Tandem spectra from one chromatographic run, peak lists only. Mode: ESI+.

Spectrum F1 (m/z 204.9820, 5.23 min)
68.9812=20
73.0815=15
76.9253=17
84.9564=15
98.9740=8
122.9481=18
124.9616=11
127.0053=9
140.9596=16
154.9759=100
166.9608=10
168.9895=21
173.0278=8
187.9449=13

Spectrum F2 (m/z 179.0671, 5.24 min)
56.9410=50
68.9817=56
74.9293=30
83.0080=26
84.9594=100
86.9541=25
116.9919=28
117.0324=28
130.9542=34
131.0061=43
147.0014=45
160.9364=32
161.0211=60
169.0171=38

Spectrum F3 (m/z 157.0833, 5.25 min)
148.9593=86
157.0840=100

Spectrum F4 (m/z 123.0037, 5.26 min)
55.9350=17
58.9539=54
64.9956=28
74.9320=24
75.0025=24
76.9963=19
79.9639=13
84.9578=13
86.9603=14
90.9030=100
90.9791=89
92.9893=12
95.0085=18
104.9580=17

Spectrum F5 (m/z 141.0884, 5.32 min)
82.9444=3
84.9579=3
90.9786=4
95.0848=5
102.9683=5
105.0021=4
106.9554=5
108.9551=10
109.0206=5
109.0286=4
123.0036=15
126.9847=4
131.9404=7
141.0887=100

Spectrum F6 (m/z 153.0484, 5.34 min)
88.9519=2
116.9849=18
120.9360=2
120.9474=3
120.9768=8
121.0086=14
122.9704=4
124.9058=2
134.8848=5
134.9426=3
134.9588=3
134.9980=5
135.0219=9
153.0521=100

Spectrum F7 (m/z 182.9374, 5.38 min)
55.0134=18
136.9334=100
140.9363=8
150.0411=6
150.9315=15
150.9873=22
151.0359=19
154.9788=22
162.9801=8
164.9154=10
164.9330=21
165.0129=14
165.0499=41
182.9392=68

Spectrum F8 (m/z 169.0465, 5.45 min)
60.9847=38
68.9851=16
103.0195=42
104.9577=22
108.9785=54
118.9186=77
118.9883=19
119.0094=100
132.9035=21
133.0231=21
134.0282=20
136.9294=100
138.9806=15
140.9108=26

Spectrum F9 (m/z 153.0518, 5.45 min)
55.9349=21
60.9505=19
84.9593=60
88.9524=100
88.9770=12
90.9928=36
95.0064=15
102.9954=33
103.0091=30
105.0117=14
116.9270=27
120.9686=20
121.0070=12
122.9671=22

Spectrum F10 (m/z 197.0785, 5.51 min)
57.0329=31
84.9580=43
97.0643=49
105.0289=47
118.9178=76
119.0083=59
134.9173=39
146.9582=35
148.9641=55
151.1102=36
153.9522=36
164.9355=63
178.9276=38
178.9760=100

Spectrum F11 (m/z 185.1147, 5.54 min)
60.9872=20
102.9963=21
106.9791=32
120.9571=32
120.9948=14
122.9674=63
123.0104=63
136.9835=97
152.9783=14
166.9567=15
166.9989=38
167.8956=17
181.1031=22
185.1160=100

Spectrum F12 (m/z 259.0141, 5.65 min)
60.0823=48
84.9599=94
84.9951=100
123.0108=83
123.0793=56
150.9664=50
169.0171=50
173.9762=37
190.9293=58
194.9050=41
204.9079=66
212.8853=41
227.0872=55
227.8495=89

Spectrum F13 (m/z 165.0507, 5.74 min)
56.9421=26
68.9816=28
84.9591=13
86.9531=33
88.9684=100
100.9323=71
101.0083=29
103.0140=27
116.9925=13
117.0290=8
130.9470=7
132.9593=16
133.0236=13
147.0031=18

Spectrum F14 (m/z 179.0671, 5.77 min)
58.0651=24
86.9517=40
86.9611=22
88.9688=40
88.9788=27
109.0654=22
114.9820=22
116.9938=63
117.0282=76
131.0104=100
132.9023=47
136.9331=19
160.9519=18
161.0196=39

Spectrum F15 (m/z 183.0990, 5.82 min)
84.9573=26
86.9546=21
103.0132=31
104.9764=13
118.9201=41
119.0058=17
125.9193=14
132.9025=11
133.0252=63
134.9438=15
136.9310=100
136.9895=12
150.9089=13
151.0338=39

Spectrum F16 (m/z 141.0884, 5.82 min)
57.0414=24
58.9524=24
60.9570=79
62.9809=71
69.0305=31
76.9293=100
79.0134=78
95.0797=22
108.9752=40
109.0205=33
112.9700=51
117.9300=37
123.0798=86
130.9181=25

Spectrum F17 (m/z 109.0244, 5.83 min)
56.9916=7
58.9537=29
59.0061=18
61.9514=6
67.0526=6
75.0007=7
76.9981=100
77.0378=12
79.0118=21
80.9470=7
82.9614=5
89.0202=4
90.9777=15
93.0551=8

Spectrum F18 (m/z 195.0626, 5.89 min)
78.9245=5
80.9440=37
84.9594=100
130.9893=19
136.0459=19
137.9055=45
144.9410=10
145.0223=29
147.0186=32
150.9597=7
151.0069=10
162.9342=29
174.8744=10
181.9051=11

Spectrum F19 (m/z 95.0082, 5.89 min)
62.9848=2
64.9953=5
65.0039=3
76.9248=9
76.9969=15
92.9926=11
95.0080=100

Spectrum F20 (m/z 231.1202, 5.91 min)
84.9605=25
112.9016=12
120.9541=11
138.9641=14
148.9464=10
154.9186=19
157.8956=20
166.9593=25
166.9909=10
168.9932=11
180.9744=48
182.9334=12
194.9070=10
231.1215=100

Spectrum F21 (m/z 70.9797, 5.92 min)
56.9659=24
70.9809=100

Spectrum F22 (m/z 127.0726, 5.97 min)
58.9521=3
60.0564=6
70.9798=37
79.0140=5
84.9560=7
92.9921=3
95.0073=36
98.9383=8
108.9514=5
108.9896=9
109.0231=100
110.9438=7
117.9454=4
127.0730=76

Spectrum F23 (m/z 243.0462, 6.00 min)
86.0956=6
155.0527=10
178.8765=5
183.9467=17
207.0966=3
210.8322=5
210.8651=7
210.9055=10
210.9810=3
224.9171=15
224.9290=11
224.9641=12
233.8667=5
243.0476=100

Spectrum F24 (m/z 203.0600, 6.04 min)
56.9643=6
61.0393=4
67.0517=3
84.9600=18
100.9936=4
122.9685=23
128.9859=3
134.9380=3
136.9840=19
138.9636=29
152.9785=100
166.9947=25
170.9900=9
185.0071=13

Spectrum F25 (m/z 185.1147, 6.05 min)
55.0549=11
98.9847=20
109.0647=32
120.9333=22
120.9521=43
122.9674=24
126.9878=8
135.9027=23
136.9834=100
138.9644=15
152.9023=27
152.9808=63
156.8883=13
185.1148=93

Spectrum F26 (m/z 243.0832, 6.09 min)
84.9597=63
146.0627=18
160.9356=15
178.8848=23
178.9287=20
181.0815=15
186.8260=13
192.9424=21
196.9144=13
196.9916=24
206.9538=23
210.9071=13
211.0041=23
243.0828=100

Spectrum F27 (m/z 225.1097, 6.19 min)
68.0480=14
76.9282=15
84.9593=100
90.9778=12
144.9122=15
150.9195=25
164.8985=15
164.9708=36
165.8819=18
188.9287=12
192.9371=36
197.8891=17
206.9068=18
225.1104=79

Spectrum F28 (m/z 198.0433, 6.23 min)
57.0680=5
58.0644=4
74.9281=3
84.9598=100
84.9865=1
102.9399=5
130.9578=4
147.0377=4
152.0385=71
152.0809=1
157.9093=5
162.0171=9
198.0440=24

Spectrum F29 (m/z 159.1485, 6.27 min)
58.9436=85
76.9256=45
82.9780=100
84.9602=79
86.9706=44
90.9491=72
94.8867=45
94.8999=43
108.9957=47
112.9704=86
112.9912=87
114.0917=91
128.9660=47
150.9636=74

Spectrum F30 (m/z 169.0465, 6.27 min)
60.9372=7
84.9579=18
90.9477=10
103.0156=14
110.9732=8
113.0096=10
118.9201=30
118.9638=6
119.0089=100
120.9785=9
122.9491=12
132.8981=10
133.0238=60
136.9310=97

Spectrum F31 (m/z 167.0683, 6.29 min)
70.9780=15
77.0165=17
84.9592=100
88.9532=58
102.9315=23
104.9483=17
106.9725=20
120.9523=26
125.9377=13
135.0200=21
136.9306=17
148.9535=13
151.0123=17
159.0013=12

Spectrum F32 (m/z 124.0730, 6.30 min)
59.9515=2
68.9807=8
74.9291=7
77.0147=2
91.9801=14
92.9786=1
93.0100=8
95.9314=11
95.9571=1
107.0265=2
116.9581=6
124.0737=100

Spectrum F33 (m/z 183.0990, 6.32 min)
84.9602=21
88.9643=10
90.9800=28
100.9551=11
103.0151=39
117.0301=9
118.9186=39
133.0260=54
136.9314=100
147.0403=31
150.8692=12
150.9170=16
150.9433=12
183.0993=56

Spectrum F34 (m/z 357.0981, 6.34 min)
111.0264=1
145.0172=2
187.0221=1
189.0439=12
224.9588=2
228.8463=2
233.0691=11
259.0852=2
264.8645=2
277.0938=30
302.3582=2
320.9751=2
321.1208=100
357.0969=2

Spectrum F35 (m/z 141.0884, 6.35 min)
59.0056=24
76.9275=90
79.0121=100
79.0595=3
95.0095=15
96.9239=55
108.9734=19
122.9474=10

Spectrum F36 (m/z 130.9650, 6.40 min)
83.9575=13
84.9596=100
85.1131=3
86.9503=1
86.9730=2
98.9865=5
100.9292=3
102.9411=10
102.9672=4
130.9637=34

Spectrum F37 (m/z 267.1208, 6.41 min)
111.0044=22
123.0413=64
125.0185=44
136.9259=29
179.1051=26
190.9420=33
202.7999=23
209.0765=30
213.9478=29
216.9392=100
221.1171=40
221.9012=55
248.9132=28
248.9977=31

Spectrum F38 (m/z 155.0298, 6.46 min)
84.9559=2
89.9569=2
90.9024=8
90.9790=3
106.9606=3
111.9611=3
122.9291=37
122.9618=3
123.0026=100
124.9616=2
136.9299=2
137.0186=3
138.0910=3
155.0292=50

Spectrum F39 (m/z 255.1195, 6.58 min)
58.0633=100
84.9608=64
95.0854=66
98.0996=31
181.0794=56
190.9423=27
200.9148=31
208.1655=29
217.8681=50
218.9323=50
218.9578=61
236.9016=32
236.9455=41
236.9975=27

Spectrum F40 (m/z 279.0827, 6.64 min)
84.9594=52
140.9193=24
173.0905=18
184.8561=26
194.0099=29
196.8577=52
214.9389=22
224.9089=29
226.9004=41
240.9268=39
242.8614=50
251.8451=34
260.9255=25
279.0868=100

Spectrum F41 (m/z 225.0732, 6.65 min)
84.9591=100
102.9960=38
123.9133=24
131.0061=23
146.9209=48
156.9537=48
164.8941=29
174.9066=22
174.9901=26
181.0498=24
189.9254=33
192.9403=53
206.9064=30
225.0720=58

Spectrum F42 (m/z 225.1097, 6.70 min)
83.0169=3
90.9752=3
148.9427=3
165.0498=5
175.0310=2
192.8402=2
192.9422=11
193.0417=8
193.0812=2
206.8850=3
206.9591=4
206.9752=2
207.0033=2
225.1087=100

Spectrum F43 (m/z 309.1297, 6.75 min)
84.9565=7
125.0181=8
152.1167=13
164.8740=9
207.0965=11
212.8505=6
212.9168=8
219.0821=6
235.9404=7
240.8763=11
245.8960=6
249.0725=6
258.9555=9
309.1317=100

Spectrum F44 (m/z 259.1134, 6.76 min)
101.0100=5
195.9520=8
215.0014=5
226.9130=6
226.9576=8
226.9901=6
240.8567=6
240.9096=8
240.9998=5
241.0404=7
241.8844=5
242.9388=15
243.9136=11
259.1143=100

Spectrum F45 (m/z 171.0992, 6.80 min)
74.9312=51
74.9985=18
90.9916=23
96.9597=13
106.9571=17
120.9531=37
121.0048=68
122.9683=100
126.9834=15
133.0243=13
135.0218=22
138.9646=68
148.0763=20
152.9791=58

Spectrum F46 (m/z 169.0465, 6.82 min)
90.9469=7
101.0066=6
103.0097=6
116.9805=7
134.9453=5
136.9301=51
136.9528=16
137.0180=18
138.9775=6
140.9612=5
141.0038=8
150.9464=4
151.0341=100
169.0469=53

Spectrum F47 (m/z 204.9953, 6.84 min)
129.0018=9
136.9299=6
154.9754=15
160.9940=7
168.9586=20
172.9104=5
172.9879=54
173.0643=6
184.1253=8
187.0001=100
187.0402=11
188.9221=9
188.9777=12
196.0737=7

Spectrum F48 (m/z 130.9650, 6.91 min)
72.9849=2
84.9599=100
84.9920=2
85.1163=1
85.9635=5
86.9721=6
98.9843=7
102.9436=3
102.9955=3
105.9522=16
112.9497=5
130.9650=77

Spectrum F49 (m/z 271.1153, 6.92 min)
81.0686=28
123.0389=28
136.9301=23
181.0837=59
190.9450=39
195.0097=29
197.0766=22
202.9133=34
206.8707=42
220.9268=32
224.9099=43
234.9042=39
252.9052=58
271.1118=100

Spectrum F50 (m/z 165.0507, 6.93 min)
56.9416=50
68.9819=45
84.9603=19
86.9524=90
88.9679=100
100.9309=86
101.0088=29
103.0126=33
108.9457=10
116.9926=10
117.0311=12
119.0088=10
146.9326=10
147.0409=16

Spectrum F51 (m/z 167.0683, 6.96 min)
58.9424=15
65.0386=7
70.9796=11
76.9253=7
84.9591=100
88.9523=46
102.9316=19
103.0085=15
104.9527=12
105.0109=9
106.9732=10
120.9538=23
136.9838=8
149.0222=58

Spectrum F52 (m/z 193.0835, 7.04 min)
74.9282=31
84.9600=55
86.9732=30
95.0839=57
122.9403=35
128.9653=57
131.0109=85
133.9091=37
148.0822=29
148.1055=48
156.9538=60
161.0248=68
172.9390=100
193.0864=68

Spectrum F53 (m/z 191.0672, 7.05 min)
85.0076=43
118.9230=33
120.9316=84
122.9421=16
128.9377=25
136.9340=61
138.9706=17
140.9542=20
148.1114=74
152.9133=99
154.9753=60
160.9733=22
172.9385=100
191.0675=82

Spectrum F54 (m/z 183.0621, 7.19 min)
60.9874=33
74.9307=32
84.9593=31
103.0146=68
117.0282=41
118.9195=60
119.0113=72
120.9774=33
129.0014=32
133.0253=100
135.0262=47
135.9046=36
136.9329=69
151.0338=51

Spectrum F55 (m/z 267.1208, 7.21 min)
76.9279=10
123.0429=14
134.0582=14
179.1016=21
188.9421=8
197.0715=12
209.0755=28
212.9209=12
216.9414=50
220.8838=11
231.1011=9
234.9533=17
249.0757=18
267.1216=100

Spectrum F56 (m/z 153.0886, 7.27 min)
60.9501=20
72.9842=20
84.9583=47
88.9519=100
90.9936=78
92.9898=28
93.0117=42
104.9595=61
105.0090=47
107.0276=23
108.0907=20
121.0027=20
122.9696=22
125.0580=39

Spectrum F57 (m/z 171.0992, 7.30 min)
74.9327=41
88.9514=16
93.0665=41
103.0061=12
105.1331=8
120.9630=5
121.0048=100
122.9706=69
126.9434=14
135.0188=39
138.9634=8
139.0211=13
152.9805=43
171.0986=45

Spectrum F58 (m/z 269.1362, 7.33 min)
123.0403=53
130.8874=48
137.0554=23
163.1078=27
181.0831=34
190.9378=25
190.9828=27
192.9413=28
204.8906=37
204.9834=23
218.9344=100
219.0493=31
232.9409=27
236.9022=25

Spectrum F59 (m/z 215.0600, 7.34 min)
82.9786=2
111.0116=9
136.9306=22
169.8057=3
182.9100=8
182.9373=43
183.0137=3
183.0479=14
196.9534=5
196.9843=14
197.0452=9
198.9636=2
201.0593=7
215.0598=100

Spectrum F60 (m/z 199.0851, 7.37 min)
60.9877=29
84.9587=25
86.9553=24
95.0849=29
120.9541=49
129.0999=30
137.0812=31
138.9620=34
150.9662=73
163.0631=21
166.9574=100
180.9756=27
181.0164=29
181.0714=42

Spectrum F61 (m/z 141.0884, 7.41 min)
58.9535=20
67.0532=15
68.9797=17
76.9280=100
79.0128=59
81.0711=15
84.9621=15
95.0078=20
95.0856=13
100.9446=22
107.0069=31
109.0242=22
121.0863=16
138.9208=18

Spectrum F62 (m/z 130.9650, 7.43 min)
84.9595=100
86.9733=4
95.9639=3
101.9401=2
102.9430=5
102.9696=2
113.0488=3
114.9678=4
114.9931=5
130.9663=30

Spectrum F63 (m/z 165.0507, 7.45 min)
88.9672=5
100.9304=2
101.0078=4
132.8924=4
132.9582=100
133.0345=19
133.9586=2
136.0321=1
137.0035=2
146.9369=5
147.0028=6
147.0415=8
148.9390=3
165.0514=12

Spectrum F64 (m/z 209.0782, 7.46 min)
84.9594=9
106.9917=40
156.9534=39
157.9646=4
158.9724=23
162.9238=27
172.9199=39
190.9957=23
197.7681=7
209.0784=100

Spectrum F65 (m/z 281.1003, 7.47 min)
99.0414=12
164.9287=14
172.9311=9
182.8965=12
198.9285=37
201.1136=11
212.9469=57
213.9470=15
216.9374=33
227.8958=11
230.9566=92
236.9119=10
244.9711=12
281.1001=100

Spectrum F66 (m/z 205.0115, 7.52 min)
82.9630=9
106.9513=7
124.9644=5
159.0290=7
160.8905=13
161.0679=16
169.9100=6
172.9857=34
173.9845=8
183.0741=10
186.9595=6
187.0031=97
189.0423=8
205.0134=100

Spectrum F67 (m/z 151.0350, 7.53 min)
56.9655=5
73.0005=9
77.0037=6
86.9641=6
88.9684=5
88.9995=6
93.0111=5
101.0086=5
103.0132=100
107.0871=4
118.9209=12
119.0076=5
122.0982=6
133.0241=30

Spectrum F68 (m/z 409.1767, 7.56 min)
233.9536=10
239.0588=16
259.0835=18
259.1889=7
277.0940=7
284.8947=9
298.7929=7
340.9557=11
345.0190=6
345.0390=6
363.1788=16
363.2108=6
365.1448=12
409.1806=100

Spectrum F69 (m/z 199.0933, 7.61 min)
70.9786=23
84.9585=27
113.0964=34
120.9533=84
126.0899=22
138.0929=20
148.9582=19
150.9641=21
166.9399=38
166.9585=100
180.9360=21
180.9722=35
181.0702=77
199.0895=26

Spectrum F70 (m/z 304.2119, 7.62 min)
76.9297=5
114.0893=5
138.0921=5
197.9738=5
215.1285=100
222.9080=5
227.9746=6
239.8854=7
240.0065=7
240.0208=7
253.9315=5
268.9029=12
272.8779=5
304.2151=37

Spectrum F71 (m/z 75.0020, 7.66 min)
56.9417=3
57.0315=17
65.9785=28
75.0026=100

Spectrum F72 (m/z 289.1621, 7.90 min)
67.0540=7
157.0861=8
159.0307=5
194.9325=8
200.0224=13
205.0157=6
216.9487=6
224.8970=6
253.9006=6
258.1432=9
262.8997=8
270.9108=6
270.9449=6
289.1625=100

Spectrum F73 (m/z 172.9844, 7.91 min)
59.0469=9
94.9448=5
108.9516=7
140.9549=11
140.9801=4
141.0006=18
141.0373=4
142.1608=3
154.9401=6
154.9762=35
155.0713=6
156.9544=8
159.0102=3
172.9857=100

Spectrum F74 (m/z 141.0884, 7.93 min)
58.9517=24
58.9615=20
76.9278=100
76.9978=39
79.0118=65
81.0342=20
85.9622=26
95.0003=17
95.0856=21
100.9373=22
109.0227=70
122.9111=42
122.9441=17
122.9917=57

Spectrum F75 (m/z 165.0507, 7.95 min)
56.9419=61
68.9816=22
84.9573=7
86.9526=15
88.9686=100
100.9321=61
101.0080=27
103.0143=20
104.9934=10
117.0313=17
128.9353=10
132.9573=10
146.9588=8
147.0419=8

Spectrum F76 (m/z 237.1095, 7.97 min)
68.9822=22
98.9706=27
152.8925=21
154.9726=40
172.9304=48
190.9397=51
190.9589=33
192.9377=47
200.9588=21
204.8884=28
204.9521=40
204.9815=100
216.9433=31
218.9063=25

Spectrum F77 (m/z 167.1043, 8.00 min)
84.9593=100
88.9521=27
90.9921=10
98.9876=7
102.9322=11
102.9431=13
102.9967=11
105.0077=20
106.9753=12
106.9918=11
134.9444=11
139.9241=17
149.0231=11
167.1034=18

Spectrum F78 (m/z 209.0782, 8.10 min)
78.9981=13
84.9598=28
108.9144=15
112.9895=12
128.9418=12
133.0264=12
164.9417=34
172.9578=24
177.0184=19
178.9133=17
190.9396=19
191.0693=100
191.1640=19
209.0779=25

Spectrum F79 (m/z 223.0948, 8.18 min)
104.9947=6
167.0320=2
186.9993=4
190.9467=21
191.0490=2
191.8970=9
193.0236=3
204.9550=5
204.9988=5
205.0612=3
206.9001=9
206.9445=4
212.8776=13
223.0953=100

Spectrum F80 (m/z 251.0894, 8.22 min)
124.9989=5
204.9479=5
204.9814=1
218.8512=2
218.9370=5
218.9700=11
219.0120=4
219.0794=1
222.9544=5
232.9357=2
232.9878=2
233.0928=1
235.1130=1
251.0876=100

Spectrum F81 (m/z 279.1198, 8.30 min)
61.0411=8
187.0068=9
203.8871=13
205.0803=8
214.9187=14
214.9391=21
216.9355=14
228.8915=11
228.9397=9
233.1160=14
242.9402=16
244.9055=21
260.9396=10
279.1200=100

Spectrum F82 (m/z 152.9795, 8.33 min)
84.9590=55
88.9517=100
93.0135=17
93.0332=20
102.9447=18
102.9967=23
104.9579=32
105.0097=31
107.0274=24
120.9306=18
120.9504=17
121.0040=15
122.9681=22
135.0215=22

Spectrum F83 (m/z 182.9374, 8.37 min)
81.0668=18
85.9649=8
118.9882=19
120.9140=9
132.9039=15
132.9937=9
133.0228=18
136.9294=31
151.0336=81
157.9360=10
164.9293=23
165.0135=8
165.0505=100
182.9364=44

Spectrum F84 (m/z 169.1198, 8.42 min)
55.0518=31
56.9401=12
88.9973=50
90.9482=21
101.0039=23
103.0135=20
106.9431=39
106.9964=16
118.9194=50
119.0110=100
133.0235=46
136.9286=74
138.9879=23
169.1178=56

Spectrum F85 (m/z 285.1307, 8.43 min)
84.9601=58
141.1475=42
149.0552=35
193.0837=40
206.9802=32
216.9374=76
233.9210=31
234.9063=54
234.9416=47
243.8681=52
248.9153=41
256.9008=28
281.0855=30
285.1282=100

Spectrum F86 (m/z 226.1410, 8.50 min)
58.0629=18
68.9785=15
109.0384=7
145.0531=4
145.9223=8
146.0181=8
164.9463=5
180.0651=5
192.9350=6
194.1152=100
194.1646=3
194.2164=3
206.8891=5
208.0639=15

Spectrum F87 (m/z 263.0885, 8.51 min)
84.9583=4
137.0218=5
152.0515=6
198.9388=8
212.8302=6
230.8908=7
230.9174=6
230.9646=4
230.9864=7
231.0902=100
244.9121=4
245.1130=6
248.9002=5
263.0911=84

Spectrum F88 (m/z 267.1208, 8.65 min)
85.0303=27
115.0720=16
124.9913=15
152.9821=24
179.1377=11
188.9510=13
206.8891=13
216.9408=100
220.8821=11
225.1407=26
234.9503=26
238.8920=12
248.9111=18
267.1182=14

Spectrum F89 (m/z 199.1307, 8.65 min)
84.9597=44
88.9518=28
120.9529=100
129.9346=25
130.9862=20
136.9510=21
150.9640=40
152.9037=17
163.0116=17
166.9600=27
167.0657=22
181.0082=39
182.9069=20
199.1303=74

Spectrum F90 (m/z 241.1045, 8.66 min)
59.0675=36
84.9640=72
97.0749=36
112.9841=19
159.0672=16
172.9301=28
172.9552=24
178.9085=31
191.0463=99
196.8479=32
200.9629=27
204.9740=36
209.0548=21
241.1021=100

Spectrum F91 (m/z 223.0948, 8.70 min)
123.0794=69
134.9088=63
136.9341=28
144.9786=22
145.0070=30
158.9540=30
160.9720=63
161.0368=34
172.9313=100
178.0888=88
190.1231=33
191.0357=41
204.8978=30
223.0935=24

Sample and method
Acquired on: 6545 Q-TOF LC/MS
Run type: blank
Study: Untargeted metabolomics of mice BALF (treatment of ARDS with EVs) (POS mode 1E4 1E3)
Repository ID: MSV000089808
